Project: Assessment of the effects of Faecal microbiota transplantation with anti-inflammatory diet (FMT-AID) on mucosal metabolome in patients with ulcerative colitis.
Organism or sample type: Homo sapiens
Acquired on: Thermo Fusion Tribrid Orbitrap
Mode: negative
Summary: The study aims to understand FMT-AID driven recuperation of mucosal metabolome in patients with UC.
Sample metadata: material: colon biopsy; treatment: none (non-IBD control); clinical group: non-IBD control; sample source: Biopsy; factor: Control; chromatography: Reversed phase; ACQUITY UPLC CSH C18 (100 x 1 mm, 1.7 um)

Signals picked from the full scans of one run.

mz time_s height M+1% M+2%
600.2038 645 1.5e4 - -
405.1740 645 1.4e4 - -
400.1561 645 1.3e4 - -
395.2629 645 1.3e4 - -
325.2495 645 1.2e4 - -
285.1263 645 1.1e4 - -
311.2300 645 1.1e4 - -
465.2986 645 1.1e4 - -
221.0819 645 8.9e3 - -
381.2319 645 8.8e3 - -
275.1689 647 9.0e4 - -
442.1666 647 5.7e4 25 -
284.2234 647 2.8e4 - -
249.1531 647 2.5e4 - -
594.3959 647 2.3e4 - -
437.3038 647 2.0e4 - -
403.1639 647 1.9e4 - -
239.0598 647 1.4e4 - -
130.9286 647 1.3e4 - -
351.2541 647 1.1e4 - -
461.3273 647 1.1e4 - -
130.9466 647 1.1e4 - -
496.3410 649 4.3e4 - -
353.2159 649 3.8e4 - -
301.2386 649 3.5e4 - -
509.1800 649 3.3e4 - -
494.3256 649 2.3e4 - -
337.1844 649 2.3e4 - -
283.1375 649 1.7e4 - -
325.2523 649 1.2e4 - -
138.0195 649 1.0e4 - -
115.9066 649 9.5e3 - -
515.2812 649 9.1e3 - -
130.9608 649 9.0e3 - -
307.1590 649 8.4e3 - -
311.1842 649 8.3e3 - -
377.2827 651 5.7e4 - -
323.2594 651 5.1e4 - -
299.2230 651 4.7e4 - -
90.9939 651 2.8e4 - -
325.1737 651 1.9e4 - -
325.1189 651 1.6e4 - -
445.3327 651 1.5e4 - -
311.1072 651 1.4e4 - -
535.3100 651 1.4e4 - -
452.2870 651 1.2e4 - -
333.2206 653 6.2e4 - -
299.0312 653 5.9e4 - -
612.3312 653 3.7e4 - -
347.2594 653 3.5e4 - -
367.2466 653 2.5e4 - -
528.3308 653 2.1e4 - -
747.3994 653 1.6e4 - -
335.2176 653 1.6e4 - -
458.2679 654 8.1e4 28 -
554.3021 654 6.5e4 - -
477.3432 654 4.3e4 24 -
504.3096 654 3.6e4 - -
489.2862 654 3.6e4 31 -
650.2768 654 3.0e4 - -
325.1962 654 2.1e4 - -
556.2990 654 2.0e4 - -
311.1795 654 1.7e4 - -
310.1781 654 1.0e4 - -
403.3066 656 9.4e4 - -
576.2039 656 2.2e4 - -
539.3382 656 1.6e4 - -
404.2654 656 1.5e4 - -
335.2359 656 1.3e4 - -
295.2280 658 8.6e4 - -
544.2662 658 7.3e4 23 -
727.4184 658 2.5e4 - -
554.3831 658 2.3e4 - -
351.1866 658 1.1e4 - -
439.2468 658 9.3e3 - -
445.2726 658 8.4e3 - -
173.5379 660 7.3e4 - -
134.8945 660 2.9e4 - -
381.2470 660 2.4e4 - -
347.2438 660 2.3e4 - -
339.2539 660 1.3e4 - -
378.2861 660 1.3e4 - -
339.2124 660 1.2e4 - -
405.2683 660 7.6e3 - -
383.1897 661 6.8e4 - -
403.2620 661 5.7e4 - -
375.2307 661 5.2e4 - -
470.1978 661 3.4e4 - -
365.2699 661 3.2e4 - -
367.2313 661 2.8e4 - -
377.2465 661 2.5e4 - -
391.2980 661 1.8e4 - -
299.1603 661 1.7e4 - -
433.2724 661 1.7e4 - -
319.1914 661 1.6e4 - -
185.1183 661 1.3e4 - -
402.2495 661 1.3e4 - -
524.3721 661 1.2e4 - -
850.5612 661 1.2e4 - -
465.3585 661 1.1e4 - -
771.5192 661 1.0e4 - -
140.0351 661 9.3e3 - -
485.2822 663 9.2e4 26 -
582.5105 663 4.6e4 40 -
614.3466 663 4.6e4 - -
474.2861 663 4.6e4 - -
447.2517 663 1.8e4 - -
463.3435 663 1.5e4 - -
421.2722 663 1.2e4 - -
311.2230 663 9.9e3 - -
389.2699 663 9.7e3 - -
467.2779 663 8.8e3 - -
123.0086 663 8.3e3 - -
257.2124 665 5.5e4 - -
329.2700 665 2.5e4 - -
325.2384 665 2.3e4 - -
581.2548 665 1.7e4 - -
499.3086 665 1.1e4 - -
568.4939 665 1.0e4 - -
626.2769 667 6.6e4 32 -
612.2617 667 3.2e4 37 -
557.3207 667 2.9e4 - -
135.0823 667 2.6e4 - -
580.4945 667 2.5e4 - -
537.0011 667 2.2e4 - -
584.3568 667 2.2e4 - -
543.6917 667 2.1e4 - -
820.5182 667 1.5e4 - -
947.6122 669 9.9e4 52 -
590.3466 669 8.5e4 35 -
452.3004 669 5.5e4 28 -
540.4730 669 4.3e4 - -
540.3690 669 2.0e4 - -
468.1828 669 1.9e4 - -
973.6281 669 1.6e4 - -
271.2280 670 7.7e4 15 -
653.4061 670 4.1e4 - -
552.2040 670 3.6e4 - -
113.0692 670 1.8e4 - -
313.2750 670 1.5e4 - -
133.0141 670 1.4e4 - -
113.0705 670 1.0e4 - -
520.2659 672 8.9e4 24 -
173.5380 672 6.5e4 - -
452.2973 672 5.3e4 29 -
513.3224 672 5.0e4 32 -
420.2602 672 3.0e4 - -
452.1749 672 2.6e4 - -
487.2783 672 1.8e4 - -
166.9985 672 1.5e4 - -
429.1802 672 8.9e3 - -
655.4222 674 9.9e4 50 -
381.1741 674 6.8e4 - -
451.2832 674 5.2e4 - -
457.2270 674 3.4e4 - -
424.2838 674 2.6e4 - -
728.5608 674 2.0e4 50 -
299.2017 674 2.0e4 - -
437.3642 674 1.4e4 - -
748.5296 676 9.6e4 61 -
494.3620 676 6.7e4 29 -
700.5293 676 6.0e4 47 -
750.5458 676 4.9e4 59 -
746.5134 676 4.2e4 42 -
716.5241 676 2.9e4 40 -
744.5553 676 2.3e4 - -
450.2712 676 2.2e4 - -
210.0982 676 2.0e4 - -
698.5132 676 1.9e4 - -
726.5453 676 1.5e4 - -
269.1314 676 1.5e4 - -
319.2279 676 1.4e4 - -
738.5090 676 1.2e4 - -
424.2556 676 1.1e4 - -
130.9465 676 1.1e4 - -
369.3377 676 9.3e3 - -
467.3745 676 8.9e3 - -
701.5132 676 8.6e3 - -
263.1655 676 7.9e3 - -
762.5086 676 7.8e3 - -
199.0976 676 6.8e3 - -
634.3341 677 9.9e4 30 -
731.4048 677 7.1e4 43 30
448.2835 677 6.5e4 24 -
556.3177 677 5.7e4 - -
77.2697 677 4.6e4 - -
652.2926 677 2.8e4 - -
342.2650 677 2.2e4 - -
598.3360 677 1.5e4 - -
638.2769 677 1.3e4 - -
583.3366 677 1.0e4 - -
478.3135 679 7.8e4 36 -
478.1820 679 4.5e4 - -
506.3251 679 4.4e4 - -
558.3145 679 1.8e4 - -
758.4243 679 1.6e4 - -
478.2628 679 1.5e4 - -
957.5968 681 4.4e4 - -
999.6436 681 3.6e4 - -
119.5731 681 2.5e4 - -
